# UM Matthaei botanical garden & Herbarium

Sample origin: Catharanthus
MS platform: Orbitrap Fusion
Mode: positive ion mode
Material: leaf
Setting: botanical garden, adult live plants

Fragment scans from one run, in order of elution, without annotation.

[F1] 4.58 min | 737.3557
mz,intensity
167.070,4
320.166,4
408.207,26
445.476,3
468.228,57
556.924,3
575.301,11
617.312,6
638.399,3
659.323,4
677.332,50
712.731,3
719.348,5
737.356,100

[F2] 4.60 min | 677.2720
mz,intensity
93.928,2
114.858,2
122.097,10
137.096,3
165.091,11
166.095,5
167.104,2
170.061,7
230.081,21
237.103,3
301.226,2
309.159,10
351.170,100
542.051,3

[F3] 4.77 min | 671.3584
mz,intensity
71.012,1
76.948,1
101.868,1
335.177,2
349.191,20
464.234,9
480.058,2
518.240,2
532.509,2
550.264,2
564.293,3
639.333,100
671.356,71

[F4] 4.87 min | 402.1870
mz,intensity
268.124,15
321.160,9
326.152,9
328.168,8
342.165,72
342.667,16
351.170,56
351.672,7
356.162,17
372.173,100
372.675,20
381.180,35
381.682,8
402.186,58

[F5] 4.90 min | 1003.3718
mz,intensity
96.999,2
153.839,2
177.091,4
203.846,2
205.776,2
240.833,3
308.165,7
320.164,100
337.191,25
359.075,50
455.039,3
469.304,3
521.129,6
745.700,3

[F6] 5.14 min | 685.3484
mz,intensity
159.026,1
263.154,2
293.164,23
294.148,3
323.175,50
324.179,10
325.191,100
326.194,2
327.200,2
375.171,2
562.930,1
653.310,1

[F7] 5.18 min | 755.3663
mz,intensity
200.107,9
252.103,19
281.129,29
409.211,13
439.200,13
468.228,98
469.234,100
593.311,21
648.307,13
677.332,9
708.327,22
720.318,11
737.351,23
755.368,48

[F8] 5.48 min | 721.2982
mz,intensity
80.009,4
85.029,5
397.211,28
457.178,6
489.131,5
489.201,100
495.036,6
559.244,14
721.293,84

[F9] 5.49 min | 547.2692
mz,intensity
176.070,5
191.933,3
206.082,10
222.114,4
278.139,4
336.697,5
336.732,3
352.156,3
385.176,7
413.173,7
473.192,34
487.243,11
529.235,5
547.263,100

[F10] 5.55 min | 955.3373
mz,intensity
124.157,2
156.852,2
188.107,2
213.138,11
229.134,9
257.128,15
275.139,100
325.157,2
427.139,13
506.006,2
647.220,4
758.440,2

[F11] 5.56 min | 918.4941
mz,intensity
100.063,3
193.123,7
267.159,47
349.217,4
367.225,17
385.237,19
403.248,8
441.266,8
459.274,100
477.284,92
491.300,13
509.313,5
567.297,5
747.239,5

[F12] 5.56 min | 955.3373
mz,intensity
85.029,2
98.008,2
108.930,2
213.139,9
229.133,9
231.149,2
257.129,16
275.139,100
301.155,3
427.139,10
518.332,2
524.341,2
558.982,2
809.287,2

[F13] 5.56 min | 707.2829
mz,intensity
56.980,4
62.917,5
110.096,5
110.112,5
163.201,5
291.269,5
325.955,5
467.196,18
495.192,38
513.202,15
527.216,14
545.230,8
675.254,100
707.276,67

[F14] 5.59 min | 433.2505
mz,intensity
105.028,4
136.113,12
273.138,20
298.165,5
335.175,22
336.716,11
373.227,50
387.379,5
401.222,100
433.245,40

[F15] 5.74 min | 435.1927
mz,intensity
138.091,53
212.164,18
324.656,5
332.664,9
338.179,4
354.667,11
357.161,4
368.192,11
389.190,6
396.219,3
398.202,24
398.703,5
403.225,4
435.187,100

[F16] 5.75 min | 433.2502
mz,intensity
110.096,2
292.133,1
373.228,17
401.222,100
433.249,66

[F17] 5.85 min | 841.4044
mz,intensity
144.081,6
167.070,4
194.081,3
222.112,6
297.158,4
357.180,12
512.254,4
534.237,3
546.245,3
572.276,49
667.372,4
781.379,31
810.444,3
841.395,100

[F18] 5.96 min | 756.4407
mz,intensity
86.097,2
184.073,100
189.112,2
193.122,2
233.153,2
267.159,24
367.227,10
385.236,15
403.246,3
441.264,2
459.274,45
477.285,38
491.300,5
509.313,4

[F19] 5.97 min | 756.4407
mz,intensity
86.097,3
184.073,100
189.112,3
193.123,4
267.159,25
336.773,5
349.216,5
367.225,9
385.237,15
403.248,5
441.264,4
459.274,52
477.285,46
491.302,4

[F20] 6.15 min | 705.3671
mz,intensity
89.950,4
144.081,6
170.130,4
204.121,5
305.164,33
337.190,20
341.184,4
410.162,5
673.314,20
688.336,29
705.360,100

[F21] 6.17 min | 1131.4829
mz,intensity
234.024,5
513.229,8
558.528,5
567.298,12
570.253,5
654.304,11
656.296,18
714.327,34
839.370,7
899.386,8
1027.474,12
1063.098,5
1087.489,100
1131.484,60

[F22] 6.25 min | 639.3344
mz,intensity
192.138,9
303.149,15
329.166,14
349.191,9
357.160,11
389.186,48
486.250,10
505.372,8
514.251,16
539.312,8
546.276,19
579.310,16
607.307,72
639.334,100

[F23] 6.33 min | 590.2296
mz,intensity
349.155,12
349.198,1
367.165,11
590.228,100

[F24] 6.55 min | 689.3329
mz,intensity
64.072,5
126.920,6
163.006,6
202.044,5
247.278,6
249.136,7
280.228,6
321.124,23
336.758,12
336.796,9
449.225,7
596.275,65
657.304,8
689.332,100

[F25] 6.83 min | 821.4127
mz,intensity
214.086,7
214.136,5
245.825,6
343.794,7
397.901,6
469.233,100
638.279,14
656.295,13
670.315,41

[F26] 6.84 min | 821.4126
mz,intensity
118.125,6
214.086,12
254.047,6
314.034,6
336.727,9
336.763,14
443.308,6
469.234,100
638.280,9
656.292,13
670.311,44
759.379,10
791.397,18
821.404,12

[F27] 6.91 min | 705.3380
mz,intensity
154.867,7
277.169,9
305.165,34
336.738,13
336.774,13
337.189,47
397.209,10
417.297,7
500.497,8
509.231,16
541.252,19
616.636,7
673.307,17
705.339,100

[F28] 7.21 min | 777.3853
mz,intensity
222.115,8
246.112,22
249.138,7
258.113,13
260.128,14
321.159,18
332.222,5
448.239,20
476.235,7
508.259,30
589.311,5
717.368,36
769.925,5
777.385,100

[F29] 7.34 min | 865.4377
mz,intensity
222.112,7
251.118,9
258.113,10
269.128,4
293.128,8
339.151,5
353.153,12
462.220,8
490.212,8
596.310,9
747.279,4
773.392,5
805.417,30
865.437,100

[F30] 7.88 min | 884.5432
mz,intensity
533.217,16
534.224,8
545.218,31
547.234,16
548.237,10
562.256,6
593.275,4
594.278,5
605.239,33
606.247,26
607.254,15
608.258,13
852.518,6
884.544,100

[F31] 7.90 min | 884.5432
mz,intensity
533.217,15
534.223,8
545.218,29
547.234,14
548.236,7
562.258,6
593.274,4
594.280,4
605.240,32
606.246,24
607.255,12
608.258,11
852.517,7
884.544,100
